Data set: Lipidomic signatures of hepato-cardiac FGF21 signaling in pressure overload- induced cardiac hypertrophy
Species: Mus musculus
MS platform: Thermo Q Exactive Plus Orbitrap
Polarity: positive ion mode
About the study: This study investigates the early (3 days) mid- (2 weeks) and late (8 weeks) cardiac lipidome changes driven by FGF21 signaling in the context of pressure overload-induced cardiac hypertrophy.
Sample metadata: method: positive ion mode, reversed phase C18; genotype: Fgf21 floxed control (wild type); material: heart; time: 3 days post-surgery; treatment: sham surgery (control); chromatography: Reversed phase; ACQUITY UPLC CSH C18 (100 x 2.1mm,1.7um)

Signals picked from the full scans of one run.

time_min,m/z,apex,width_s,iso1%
8.75,422.794,2.0e5,12,-
8.75,212.212,1.8e5,21,-
8.75,1476.075,1.6e5,6,-
8.75,1206.842,1.2e5,8,-
8.75,210.196,1.1e5,23,-
8.75,168.102,8.0e4,7,-
8.77,354.284,2.8e5,31,-
8.77,714.166,1.7e5,13,-
8.77,638.216,1.0e5,4,-
8.77,226.180,9.2e4,21,-
8.77,256.263,8.4e4,19,-
8.77,452.394,8.0e4,10,-
8.77,242.259,7.7e4,6,-
8.79,563.390,4.2e5,11,58
8.79,1492.184,2.2e5,12,35
8.79,824.605,2.1e5,13,-
8.79,162.076,1.7e5,25,-
8.79,559.508,1.5e5,11,-
8.79,170.173,1.2e5,19,-
8.81,167.154,1.2e6,18,-
8.81,150.127,2.2e5,34,-
8.81,722.509,1.7e5,13,-
8.81,344.227,1.7e5,22,-
8.81,478.292,1.6e5,7,-
8.81,653.111,1.4e5,17,-
8.81,863.506,1.3e5,14,-
8.81,184.180,1.2e5,23,-
8.81,1483.086,1.1e5,13,-
8.81,1477.080,8.6e4,5,-
8.82,822.600,1.5e6,15,-
8.82,844.078,4.8e5,11,91
8.82,798.541,4.6e5,17,54
8.82,779.602,3.2e5,10,-
8.82,865.577,2.1e5,19,-
8.82,1168.831,2.0e5,10,115
8.82,759.894,1.8e5,18,75
8.82,195.122,1.8e5,11,-
8.82,761.274,1.8e5,14,-
8.82,1457.138,1.6e5,5,80
8.82,422.543,1.5e5,8,-
8.82,861.703,1.4e5,13,-
8.82,877.661,1.3e5,14,-
8.82,242.284,1.2e5,13,-
8.82,460.281,1.0e5,7,-
8.84,758.611,1.9e6,10,-
8.84,563.056,3.6e5,10,-
8.84,535.876,1.9e5,18,-
8.84,771.571,1.8e5,12,-
8.84,686.571,1.7e5,12,-
8.84,791.539,1.5e5,9,-
8.84,396.331,1.0e5,23,-
8.84,199.192,1.0e5,12,-
8.84,195.138,9.8e4,18,-
8.84,286.310,8.6e4,19,-
8.87,730.539,1.8e6,12,40
8.87,798.599,1.7e6,13,51
8.87,169.170,8.2e5,21,-
8.87,706.575,7.2e5,18,41
8.87,781.590,5.7e5,11,-
8.87,190.270,5.4e5,14,-
8.87,190.268,2.4e5,14,-
8.87,837.585,2.4e5,9,-
8.87,789.041,2.0e5,9,-
8.87,761.266,1.9e5,11,53
8.87,1490.112,1.9e5,9,75
8.87,305.302,1.4e5,19,-
8.87,313.273,1.1e5,23,-
8.87,760.001,1.0e5,5,-
8.87,156.138,9.6e4,19,-
8.89,864.574,3.8e5,19,-
8.89,886.630,2.7e5,12,76
8.89,484.384,1.7e5,27,-
8.89,152.107,1.4e5,25,-
8.89,388.253,1.3e5,19,-
8.89,1463.063,1.2e5,9,-
8.89,318.190,1.2e5,14,-
8.89,170.096,1.1e5,13,-
8.89,570.457,1.0e5,16,-
8.89,183.101,9.2e4,13,-
8.89,300.144,8.2e4,11,-
8.91,279.158,2.0e5,35,-
8.91,616.463,1.6e5,15,-
8.91,230.247,9.1e4,18,-
8.91,329.004,8.1e4,9,-
8.92,538.519,1.3e6,9,36
8.92,780.587,9.1e5,13,-
8.92,1486.117,3.5e5,11,90
8.92,424.487,1.7e5,29,-
8.92,195.122,1.2e5,8,-
8.92,574.555,8.6e4,8,-
8.95,820.584,1.8e6,13,53
8.95,818.638,1.1e6,22,51
8.95,520.508,9.2e5,9,36
8.95,804.622,3.1e5,18,-
8.95,391.283,1.7e5,36,-
8.95,372.222,1.4e5,17,-
8.95,900.712,1.2e5,5,-
8.95,179.106,9.9e4,19,-
8.97,167.154,1.1e6,12,20
8.97,655.566,1.7e5,6,-
